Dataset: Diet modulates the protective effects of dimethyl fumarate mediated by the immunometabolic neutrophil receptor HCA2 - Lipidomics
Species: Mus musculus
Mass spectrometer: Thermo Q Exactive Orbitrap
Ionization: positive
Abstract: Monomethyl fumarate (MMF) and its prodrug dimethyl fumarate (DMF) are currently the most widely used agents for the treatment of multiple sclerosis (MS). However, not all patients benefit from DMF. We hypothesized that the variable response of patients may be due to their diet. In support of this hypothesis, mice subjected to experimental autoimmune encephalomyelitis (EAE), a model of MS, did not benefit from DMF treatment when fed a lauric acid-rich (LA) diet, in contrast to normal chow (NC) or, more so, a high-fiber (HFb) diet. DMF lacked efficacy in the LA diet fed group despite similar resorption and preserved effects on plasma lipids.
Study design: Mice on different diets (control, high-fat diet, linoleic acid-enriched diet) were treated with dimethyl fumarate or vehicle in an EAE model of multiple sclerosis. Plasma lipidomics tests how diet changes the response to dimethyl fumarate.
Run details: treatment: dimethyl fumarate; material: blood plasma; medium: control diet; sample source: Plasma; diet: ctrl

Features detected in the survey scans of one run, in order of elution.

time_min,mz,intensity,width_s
17.39,675.554,3.7e5,11
17.39,705.580,2.7e5,9
17.39,670.598,2.3e5,12
17.39,701.571,2.0e5,11
17.43,599.504,9.2e5,34
17.43,890.694,5.9e5,16
17.43,863.673,3.4e5,13
17.43,965.723,2.3e5,13
17.43,960.766,2.1e5,11
17.45,829.717,5.4e6,16
17.45,912.766,4.6e6,10
17.45,918.724,3.4e6,10
17.45,954.789,5.7e5,10
17.45,852.704,5.3e5,15
17.45,933.694,4.9e5,10
17.48,791.616,8.2e5,12
17.48,786.662,7.7e5,12
17.48,953.791,2.5e5,8
17.51,848.696,7.0e5,12
17.51,919.689,3.3e5,13
17.54,808.703,2.4e5,10
17.57,1176.857,4.1e5,14
17.57,858.690,2.4e5,19
17.60,647.558,7.2e5,10
17.60,860.735,5.2e5,14
17.60,962.757,3.4e5,10
17.60,984.738,2.8e5,10
17.60,943.816,2.6e5,19
17.60,1006.720,2.0e5,10
17.63,914.782,5.2e6,17
17.63,888.766,4.6e6,17
17.63,935.709,1.2e6,17
17.63,909.693,1.1e6,14
17.63,634.649,8.8e5,9
17.63,956.803,7.1e5,14
17.63,656.631,4.4e5,9
17.63,904.714,3.6e5,19
17.66,994.330,1.8e6,9
17.66,955.802,4.1e5,23
17.66,929.793,3.2e5,14
17.66,988.776,2.9e5,14
17.66,673.574,2.8e5,19
17.66,965.805,2.4e5,15
17.66,878.697,2.1e5,23
17.69,853.728,8.2e6,14
17.69,879.744,8.0e6,14
17.69,597.488,9.5e5,17
17.69,906.720,8.5e5,12
17.69,930.787,6.7e5,14
17.69,911.668,5.4e5,9
17.69,942.812,4.2e5,16
17.69,573.488,3.8e5,27
17.69,627.534,3.1e5,13
17.69,908.791,2.8e5,27
17.71,628.374,7.7e5,12
17.71,836.648,3.0e5,12
17.71,879.708,2.1e5,22
17.75,605.548,2.7e6,10
17.75,608.634,7.4e5,10
17.75,823.641,4.9e5,11
17.75,565.555,3.2e5,10
17.75,960.783,3.1e5,10
17.75,698.643,2.7e5,10
17.78,631.564,2.1e6,10
17.78,660.627,1.8e6,10
17.78,638.645,1.4e6,12
17.78,1129.318,1.2e6,10
17.78,1128.317,1.0e6,10
17.78,841.689,3.8e5,30
17.78,788.653,3.5e5,15
17.78,620.634,3.5e5,8
17.78,630.616,3.4e5,10
17.78,591.571,3.4e5,10
17.78,626.608,2.9e5,10
17.82,812.679,2.6e5,16
17.88,843.647,5.4e5,16
17.92,830.698,1.2e6,24
17.92,683.594,8.2e5,10
17.92,954.788,7.2e5,22
17.92,838.696,5.2e5,18
17.92,888.709,4.6e5,10
17.92,615.498,4.3e5,22
17.92,893.665,3.5e5,12
17.92,704.652,2.8e5,11
17.92,682.670,2.6e5,10
17.92,885.716,2.3e5,22
17.94,650.644,7.4e6,10
17.94,1322.263,2.6e6,10
17.94,614.623,1.7e6,10
17.94,964.741,8.2e5,12
17.94,969.694,7.2e5,14
17.94,1014.751,6.0e5,10
17.94,688.600,5.8e5,12
17.94,1019.709,4.6e5,12
17.94,1365.221,4.5e5,8
17.94,804.683,3.3e5,26
17.94,1567.357,2.7e5,10
17.94,740.612,2.5e5,8
17.94,884.712,2.5e5,18
17.94,678.639,2.3e5,12
17.94,602.623,2.3e5,12
17.94,709.693,2.2e5,8
17.98,689.568,2.5e6,12
17.98,684.614,1.9e6,12
17.98,715.584,1.8e6,12
17.98,710.629,1.8e6,12
17.98,867.705,1.2e6,49
17.98,880.714,1.1e6,18
17.98,551.503,7.6e5,10
17.98,736.645,7.3e5,14
17.98,741.599,6.3e5,16
17.98,1339.206,5.2e5,8
17.98,827.711,4.7e5,12
17.98,578.522,2.8e5,12
17.98,1545.374,2.4e5,10
17.98,411.346,2.2e5,10
17.98,958.817,2.0e5,51
18.01,599.503,9.1e5,18
18.01,735.569,6.7e5,21
18.01,958.750,6.1e5,12
18.01,963.705,5.3e5,12
18.01,1006.781,2.1e5,11
18.05,917.721,9.6e6,22
18.05,601.519,8.9e5,33
18.05,613.482,6.9e5,13
18.05,887.677,5.3e5,13
18.05,940.798,4.5e5,20
18.05,953.792,4.4e5,20
18.05,576.506,4.1e5,31
18.05,589.482,3.3e5,14
18.05,927.775,2.9e5,14
18.05,862.709,2.6e5,8
18.05,1307.215,2.3e5,12
18.08,891.704,7.2e6,14
18.08,912.765,7.1e6,22
18.08,886.750,5.5e6,12
18.08,657.579,2.3e6,8
18.08,837.657,1.1e6,10
18.08,788.676,8.7e5,10
18.08,933.694,8.4e5,22
18.08,793.632,7.4e5,10
18.08,699.594,7.2e5,12
18.08,907.679,6.1e5,14
18.08,721.578,5.7e5,10
18.08,843.735,5.4e5,16
18.08,652.624,5.0e5,8
18.08,928.770,4.6e5,16
18.08,617.587,4.1e5,8
18.08,832.705,3.6e5,26
18.08,877.728,2.7e5,12
18.08,817.608,2.2e5,8
18.12,711.569,1.3e6,19
18.12,846.695,1.3e6,18
18.15,872.709,1.1e6,21
18.15,863.673,3.1e5,14
18.21,689.569,2.1e6,11
18.21,684.614,1.9e6,11
18.21,1068.349,1.1e6,8
18.21,575.503,1.0e6,31
18.21,856.714,6.2e5,23
18.21,579.535,6.0e5,11
18.21,605.550,2.8e5,11
18.21,932.735,2.8e5,21
18.21,967.737,2.0e5,43
18.25,940.739,7.2e6,13
18.25,945.694,5.3e6,13
18.25,1203.335,1.3e6,11
18.25,864.708,1.1e6,15
18.25,914.724,9.2e5,13
18.25,961.668,9.0e5,13
18.25,869.663,8.9e5,15
18.25,919.680,6.4e5,15
18.25,1014.789,4.7e5,15
18.25,930.785,3.2e5,15
18.25,936.713,2.9e5,11
18.25,1036.769,2.7e5,13
18.25,1058.752,2.1e5,13
18.29,990.754,4.0e6,13
18.29,995.710,3.0e6,13
18.29,1040.769,1.8e6,11
18.29,1045.725,1.5e6,11
18.29,814.692,1.1e6,15
18.29,1202.335,1.0e6,9
18.29,819.647,8.1e5,17
18.29,1011.684,5.3e5,13
18.29,548.503,4.1e5,11
18.29,909.693,3.4e5,15
18.29,1061.699,2.9e5,11
18.29,703.585,2.4e5,27
18.33,674.642,2.3e6,11
18.33,652.660,1.8e6,11
18.33,934.749,9.7e5,15
18.33,939.702,8.7e5,13
18.33,622.649,5.7e5,11
18.33,911.710,4.4e5,23
18.33,634.649,3.7e5,11
18.36,895.736,7.7e6,37
18.36,921.750,4.5e6,53
18.36,855.743,3.6e6,17
18.36,869.721,3.6e6,36
18.36,890.779,3.0e6,23
18.36,867.704,1.2e6,15
18.36,862.749,1.1e6,13
18.36,864.764,1.0e6,23
18.36,788.676,1.0e6,13
18.36,840.682,9.6e5,11
18.36,793.631,9.3e5,13
18.36,762.660,8.4e5,11
18.36,573.487,6.4e5,27
18.36,767.615,6.4e5,13
18.36,846.730,5.6e5,9
18.36,906.719,4.6e5,19
18.36,945.750,3.2e5,60
18.36,885.693,2.7e5,23
18.36,938.727,2.6e5,21
18.36,806.738,2.6e5,9
18.36,603.440,2.2e5,8
18.36,817.692,2.0e5,10
18.39,833.584,1.9e6,11
18.39,829.727,1.3e6,17
18.39,854.676,1.0e6,10
18.39,1612.231,8.6e5,8
18.39,853.681,5.9e5,13
18.39,713.549,4.2e5,8
18.39,777.618,3.5e5,10
18.39,944.743,3.0e5,27
18.39,645.487,2.7e5,13
18.39,911.669,2.6e5,15
18.39,671.503,2.2e5,8
18.43,881.759,2.2e6,27
18.43,755.616,2.1e5,12
18.46,967.817,8.0e5,15
18.46,941.802,4.0e5,19
18.46,1016.809,3.2e5,8
18.50,686.642,2.3e6,13
18.50,646.649,1.4e6,10
18.50,947.766,1.0e6,16
18.50,990.790,6.8e5,13
18.50,908.734,6.6e5,10
18.50,942.811,6.3e5,22
18.50,664.660,6.1e5,13
18.50,913.688,4.5e5,10
18.50,1012.768,4.4e5,13
18.50,1034.753,2.8e5,10
18.53,845.662,2.9e6,16
18.53,687.568,7.1e5,17
18.53,907.775,6.3e5,16
18.53,861.637,2.6e5,16
18.57,921.693,9.1e6,19
18.57,1016.768,9.1e6,12
18.57,1021.724,6.2e6,12
18.57,840.707,4.1e6,16
18.57,987.682,4.0e6,11
18.57,1037.698,1.1e6,10
18.57,937.667,1.1e6,19
18.57,1008.774,8.8e5,14
18.57,1921.427,4.9e5,9
18.57,1007.775,4.8e5,9
18.57,822.730,4.2e5,9
18.57,958.762,3.1e5,19
18.57,1870.408,2.8e5,9
18.57,1058.791,2.5e5,12
18.61,890.723,2.4e6,16
18.61,895.679,1.6e6,22
18.61,910.748,1.1e6,27
18.61,915.706,9.1e5,12
18.61,955.806,2.8e5,31
18.61,988.819,2.8e5,10
18.65,914.779,5.5e6,22
18.65,920.736,3.9e6,17
18.65,871.677,3.4e6,35
18.65,894.723,3.3e6,10
18.65,956.802,4.6e5,19
18.65,930.786,4.3e5,24
18.65,893.800,3.5e5,10
18.65,887.651,3.4e5,28
18.70,717.599,1.6e6,18
18.70,1276.352,1.2e6,10
18.70,1142.366,8.1e5,10
18.70,990.753,7.1e5,10
18.70,995.710,5.1e5,13
18.70,965.723,3.7e5,10
18.70,929.789,2.8e5,24
18.70,444.929,2.2e5,131
18.74,897.748,2.7e6,27
18.74,924.769,9.6e5,30
18.74,660.596,5.6e5,20
18.74,685.609,5.4e5,13
18.74,523.471,2.9e5,10
18.74,645.617,2.1e5,10
18.78,913.666,3.4e6,12
18.78,871.736,2.1e6,20
18.78,875.711,1.8e6,12
18.78,743.614,1.2e6,28
18.78,863.671,1.1e6,12
18.78,1772.391,1.1e6,9
18.78,889.689,1.1e6,12
18.78,595.470,9.9e5,12
18.78,934.757,9.7e5,12
18.78,615.497,6.6e5,22
18.78,933.763,5.9e5,9
18.78,961.765,5.6e5,20
18.78,1775.404,3.2e5,7
18.78,1796.393,2.7e5,20
18.78,959.706,2.1e5,17
18.82,888.764,4.9e6,25
18.82,597.486,2.5e6,15
18.82,1822.408,2.0e6,10
18.82,712.643,1.9e6,20
18.82,738.659,1.8e6,23
18.82,884.732,1.6e6,15
18.82,858.717,1.5e6,12
18.82,845.719,6.2e5,18
18.82,589.481,4.9e5,15
18.82,954.751,4.1e5,15
18.82,1846.404,3.4e5,15
18.82,914.726,2.8e5,15
18.82,666.674,2.8e5,12
18.82,879.736,2.8e5,18
18.82,1130.871,2.7e5,31
18.82,928.738,2.6e5,15
18.82,658.645,2.4e5,10
18.82,883.678,2.4e5,23
18.82,439.377,2.3e5,23
18.85,1013.695,6.6e6,13
18.85,963.681,5.3e6,18
18.85,1872.423,3.1e6,10
18.85,1922.439,2.9e6,10
18.85,1034.789,2.6e6,13
18.85,647.501,2.5e6,10
18.85,1020.794,2.3e6,13
18.85,633.577,2.2e6,13
18.85,984.774,1.9e6,13
18.85,764.674,1.9e6,15
18.85,1973.458,1.6e6,10
18.85,601.517,1.5e6,23
18.85,862.747,1.5e6,12
18.85,659.593,1.5e6,20
18.85,575.502,1.4e6,20
18.85,1033.792,1.3e6,13
18.85,983.778,1.2e6,13
18.85,636.663,1.2e6,10
18.85,769.629,1.1e6,15
18.85,791.693,1.1e6,26
18.85,551.501,7.7e5,15
18.85,645.485,6.7e5,10
18.85,1068.797,6.3e5,10
18.85,1065.711,6.2e5,13
18.85,1975.464,6.1e5,8
18.85,980.766,6.0e5,10
18.85,828.705,5.0e5,13
18.85,1151.670,4.9e5,10
18.85,578.521,4.5e5,20
18.85,955.755,4.2e5,12
18.85,619.601,4.1e5,20
18.85,654.638,4.0e5,15
18.85,948.610,3.0e5,13
18.85,802.689,2.8e5,15
18.85,1558.295,2.6e5,15
18.85,853.726,2.4e5,15
18.85,1771.383,2.3e5,12
18.85,493.424,2.2e5,23
18.90,866.722,6.4e6,39
18.90,1042.781,2.0e6,10
18.90,918.807,1.3e6,30
18.90,1047.736,8.8e5,10
18.90,1156.886,4.7e5,26
18.90,549.486,4.0e5,20
18.90,604.537,3.2e5,30
18.90,833.659,2.4e5,15
18.90,663.568,2.2e5,11
18.90,834.716,2.2e5,13
18.94,896.737,1.6e6,27
18.94,940.794,8.0e5,16
18.94,430.913,2.2e5,72
18.94,1746.373,2.0e5,23
18.99,816.706,5.7e6,30
18.99,821.661,3.4e6,13
18.99,869.717,9.6e5,14
18.99,885.693,9.4e5,11
18.99,519.439,3.7e5,18
18.99,837.635,2.8e5,11
18.99,660.663,2.8e5,13
19.03,935.709,9.4e5,16
19.03,795.645,9.0e5,26
19.03,941.721,8.4e5,16
19.03,859.677,7.7e5,16
19.03,579.533,3.5e5,11
19.08,854.722,1.4e6,16
19.08,1351.370,1.4e6,8
19.08,1218.382,7.7e5,11
19.08,1899.442,7.5e5,16
19.08,1216.384,6.1e5,11
19.08,909.693,5.2e5,39
19.08,1747.383,2.5e5,28
19.12,1924.454,7.4e6,8
19.12,968.687,3.2e6,11
19.12,1041.710,2.1e6,14
19.12,790.689,2.0e6,29
19.12,621.486,2.0e6,22
